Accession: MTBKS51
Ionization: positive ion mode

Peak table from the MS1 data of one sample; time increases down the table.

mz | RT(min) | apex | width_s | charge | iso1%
112.018 | 4.85 | 2.9e1 | 2 | - | -
426.159 | 4.87 | 5.8e1 | 4 | - | -
650.121 | 4.88 | 4.0e1 | 4 | - | -
757.167 | 4.88 | 3.7e1 | 2 | - | -
335.061 | 4.88 | 3.1e1 | 4 | - | -
1385.297 | 4.89 | 9.3e1 | 3 | 1 | 63
706.136 | 4.89 | 8.9e1 | 4 | - | -
379.047 | 4.89 | 8.1e1 | 5 | - | -
413.018 | 4.89 | 8.1e1 | 4 | - | -
1414.244 | 4.89 | 8.0e1 | 3 | - | -
412.012 | 4.89 | 7.1e1 | 5 | - | -
700.174 | 4.89 | 5.9e1 | 4 | - | -
663.123 | 4.89 | 4.2e1 | 3 | - | -
391.060 | 4.89 | 4.1e1 | 4 | - | -
331.117 | 4.89 | 3.5e1 | 11 | - | -
701.136 | 4.89 | 3.4e1 | 2 | - | -
803.135 | 4.89 | 3.0e1 | 3 | - | -
207.481 | 4.90 | 1.1e2 | 3 | - | -
633.107 | 4.90 | 1.0e2 | 4 | - | -
681.163 | 4.90 | 1.0e2 | 4 | 1 | 44
719.111 | 4.90 | 1.0e2 | 3 | - | -
706.128 | 4.90 | 9.1e1 | 5 | - | -
987.211 | 4.90 | 8.8e1 | 3 | - | -
394.013 | 4.90 | 8.8e1 | 4 | - | -
351.015 | 4.90 | 8.0e1 | 5 | - | -
1073.166 | 4.90 | 7.6e1 | 4 | - | -
601.067 | 4.90 | 6.1e1 | 3 | - | -
373.076 | 4.90 | 6.0e1 | 3 | - | -
665.136 | 4.90 | 5.5e1 | 4 | - | -
682.158 | 4.90 | 5.3e1 | 3 | - | -
503.123 | 4.90 | 4.9e1 | 4 | - | -
733.085 | 4.90 | 4.9e1 | 3 | - | -
1413.247 | 4.90 | 4.2e1 | 3 | - | -
367.013 | 4.90 | 3.9e1 | 6 | - | -
499.076 | 4.90 | 3.1e1 | 3 | - | -
517.135 | 4.90 | 1.1e2 | 3 | - | -
1059.160 | 4.90 | 9.4e1 | 4 | 1 | 63
513.099 | 4.90 | 9.4e1 | 5 | - | -
147.044 | 4.90 | 6.9e1 | 4 | - | -
326.061 | 4.90 | 4.2e1 | 7 | - | -
369.098 | 4.90 | 4.1e1 | 4 | - | -
438.033 | 4.90 | 3.6e1 | 4 | - | -
1072.178 | 4.90 | 3.5e1 | 3 | - | -
257.101 | 4.91 | 8.3e1 | 4 | - | -
457.111 | 4.91 | 7.1e1 | 5 | - | -
179.071 | 4.91 | 6.4e1 | 4 | - | -
464.216 | 4.91 | 5.9e1 | 5 | - | -
817.159 | 4.91 | 3.3e1 | 3 | 1 | 69
251.187 | 4.92 | 5.0e1 | 7 | - | -
472.067 | 4.93 | 4.3e1 | 4 | - | -
561.163 | 4.95 | 8.8e1 | 3 | - | -
416.137 | 4.96 | 6.1e1 | 4 | - | -
132.049 | 4.96 | 5.1e1 | 5 | - | -
889.093 | 4.96 | 3.8e1 | 5 | - | -
393.999 | 4.97 | 7.9e1 | 5 | - | -
890.101 | 4.97 | 5.6e1 | 4 | - | -
739.082 | 4.97 | 4.8e1 | 7 | - | -
355.068 | 4.97 | 4.5e1 | 5 | - | -
1077.183 | 4.97 | 3.1e1 | 4 | - | -
363.066 | 4.98 | 9.6e1 | 5 | - | -
372.127 | 4.98 | 7.3e1 | 5 | - | -
342.088 | 4.98 | 5.4e1 | 3 | - | -
207.420 | 4.98 | 4.1e1 | 3 | - | -
383.110 | 4.98 | 3.8e1 | 4 | 1 | 34
529.034 | 4.99 | 5.5e1 | 4 | - | -
732.087 | 4.99 | 3.5e1 | 9 | - | -
178.039 | 5.01 | 4.5e1 | 3 | - | -
191.035 | 5.07 | 3.4e1 | 5 | - | -
111.982 | 5.07 | 3.1e1 | 6 | - | -
191.033 | 5.08 | 4.0e1 | 3 | - | -
573.275 | 5.10 | 3.7e1 | 5 | - | -
559.205 | 5.12 | 3.1e1 | 4 | - | -
335.064 | 5.12 | 3.7e1 | 4 | - | -
612.122 | 5.12 | 3.0e1 | 4 | - | -
191.144 | 5.13 | 4.1e1 | 4 | - | -
111.986 | 5.14 | 4.2e1 | 5 | - | -
102.015 | 5.21 | 4.9e1 | 36 | - | -
238.095 | 5.21 | 3.9e1 | 4 | - | -
222.101 | 5.22 | 4.6e1 | 5 | - | -
400.146 | 5.22 | 4.1e1 | 4 | - | -
154.993 | 5.25 | 4.6e1 | 6 | - | -
182.976 | 5.27 | 4.1e1 | 7 | - | -
839.336 | 5.33 | 3.9e1 | 3 | 1 | 54
541.188 | 5.38 | 3.3e1 | 4 | - | -
502.172 | 5.40 | 7.0e1 | 5 | - | -
593.191 | 5.40 | 3.8e1 | 8 | - | -
128.953 | 5.43 | 8.2e1 | 29 | - | -
592.178 | 5.44 | 7.6e1 | 5 | 1 | 49
207.065 | 5.45 | 5.8e1 | 5 | - | -
154.990 | 5.48 | 4.3e1 | 7 | - | -
610.211 | 5.50 | 3.6e1 | 7 | - | -
186.958 | 5.51 | 8.8e1 | 44 | 1 | 15
111.984 | 5.54 | 4.1e1 | 29 | - | -
610.223 | 5.54 | 3.5e1 | 4 | - | -
154.991 | 5.56 | 4.0e1 | 10 | - | -
169.979 | 5.59 | 3.0e1 | 18 | - | -
442.094 | 5.66 | 3.8e1 | 5 | - | -
575.176 | 5.70 | 7.6e1 | 6 | 1 | 40
154.989 | 5.70 | 4.4e1 | 5 | - | -
207.158 | 5.72 | 4.0e1 | 3 | 1 | 20
